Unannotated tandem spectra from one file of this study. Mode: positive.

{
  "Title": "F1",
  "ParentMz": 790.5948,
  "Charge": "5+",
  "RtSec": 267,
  "data": {"291.7443": 43,"301.0218": 100,"301.0611": 44,"337.8801": 37,"450.5278": 47,"455.2353": 41,"710.4345": 50}
}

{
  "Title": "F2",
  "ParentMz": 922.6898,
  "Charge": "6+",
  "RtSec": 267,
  "data": {"426.2031": 60,"559.1140": 64,"692.3304": 91,"748.3561": 61,"894.4029": 68,"989.4959": 85,"991.4703": 57,"1095.5238": 65,"1118.2136": 70,"1241.6108": 100,"1300.6530": 75,"1310.9866": 78,"1323.6124": 77,"1554.9082": 69,"1922.5592": 59}
}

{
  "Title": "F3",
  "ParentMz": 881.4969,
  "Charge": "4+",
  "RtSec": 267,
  "data": {"249.0985": 75,"254.1490": 88,"257.1352": 52,"260.1429": 75,"267.1077": 69,"272.1272": 59,"273.1220": 67,"274.1245": 95,"285.1301": 85,"324.1451": 85,"342.1508": 72,"358.1714": 65,"373.1884": 69,"426.2125": 72,"444.2280": 100,"543.2975": 57,"608.3093": 60,"745.3751": 58}
}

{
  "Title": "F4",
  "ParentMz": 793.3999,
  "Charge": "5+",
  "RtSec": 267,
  "data": {"272.1226": 53,"273.1174": 62,"274.1269": 63,"284.1196": 58,"285.1319": 62,"301.1497": 50,"324.1475": 66,"342.1527": 56,"358.1711": 80,"372.1859": 49,"373.1892": 47,"426.2142": 72,"444.2289": 100,"608.3087": 72,"745.3763": 67,"756.3784": 56,"797.3815": 52,"858.4614": 61}
}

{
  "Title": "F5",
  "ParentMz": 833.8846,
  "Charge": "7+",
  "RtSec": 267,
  "data": {"426.2117": 77,"444.2287": 100,"471.2566": 46,"520.2487": 49,"543.2979": 66,"608.3112": 67,"608.8255": 46,"646.3002": 45,"700.3620": 50,"707.3539": 45,"731.3774": 46,"745.3767": 74,"756.3784": 77,"796.3725": 46,"797.3833": 47,"813.4041": 48,"858.4648": 62,"1220.5566": 52}
}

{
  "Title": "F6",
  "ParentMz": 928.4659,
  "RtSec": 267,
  "data": {"553.2425": 86,"678.3295": 86,"756.1523": 91,"843.4780": 100}
}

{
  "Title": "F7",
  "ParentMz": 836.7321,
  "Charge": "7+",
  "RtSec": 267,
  "data": {"426.2125": 65,"444.2270": 100,"471.2552": 48,"520.2493": 63,"543.2928": 60,"608.3097": 81,"608.8223": 50,"724.3570": 55,"735.3635": 50,"747.3680": 68,"796.3712": 52,"813.4070": 55,"840.4355": 49,"858.4534": 52,"924.4269": 60,"1163.5413": 48,"1220.5597": 52,"1286.6174": 68}
}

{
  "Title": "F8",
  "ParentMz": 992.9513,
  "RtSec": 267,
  "data": {"426.2125": 55,"444.2271": 100,"535.2272": 40,"543.2928": 61,"694.3293": 37,"745.3760": 38,"748.8837": 37,"755.8844": 41,"756.1299": 59,"756.3755": 45,"760.3886": 41,"785.3884": 53,"796.3954": 46,"797.4097": 47,"823.3847": 46,"858.4535": 37,"869.4391": 37,"965.4830": 37}
}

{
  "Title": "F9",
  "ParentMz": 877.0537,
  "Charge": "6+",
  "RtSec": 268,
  "data": {"373.1898": 98,"426.2126": 77,"444.2299": 100,"579.3011": 52,"689.0956": 61,"713.1050": 57,"731.3768": 84,"731.8654": 71,"756.1300": 76,"770.0690": 69,"774.8860": 69,"909.4352": 66,"959.4890": 92,"1143.2323": 75,"1248.5911": 71,"1322.6307": 77,"3128.0789": 63}
}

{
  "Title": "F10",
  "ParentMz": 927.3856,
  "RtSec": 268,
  "data": {"497.2338": 100,"730.3163": 76,"921.4172": 87}
}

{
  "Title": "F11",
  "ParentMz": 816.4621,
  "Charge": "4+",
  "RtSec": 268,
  "data": {"225.0971": 43,"226.1193": 61,"226.1559": 67,"227.1044": 72,"230.7483": 38,"231.1251": 71,"235.1178": 100,"237.1355": 50,"240.1351": 77,"249.0990": 49,"254.1505": 67,"266.1230": 35,"267.1091": 36,"301.0106": 39,"301.0442": 100,"528.2772": 35,"803.4141": 38,"969.5214": 41}
}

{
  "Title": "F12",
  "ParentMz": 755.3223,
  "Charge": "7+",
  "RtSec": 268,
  "data": {"373.1898": 96,"426.2125": 100,"444.2299": 96,"501.2934": 46,"520.2493": 66,"528.2772": 50,"537.2802": 48,"543.2928": 71,"608.3228": 45,"700.3588": 72,"727.3591": 57,"747.3681": 47,"756.8894": 46,"797.3856": 52,"813.3822": 59,"858.4536": 68,"1220.5598": 57,"1286.6176": 47}
}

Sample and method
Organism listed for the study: Rattus norvegicus
Instrument: Thermo Q Exactive HF-X Orbitrap
Method: positive ion mode, reversed phase HSS T3
This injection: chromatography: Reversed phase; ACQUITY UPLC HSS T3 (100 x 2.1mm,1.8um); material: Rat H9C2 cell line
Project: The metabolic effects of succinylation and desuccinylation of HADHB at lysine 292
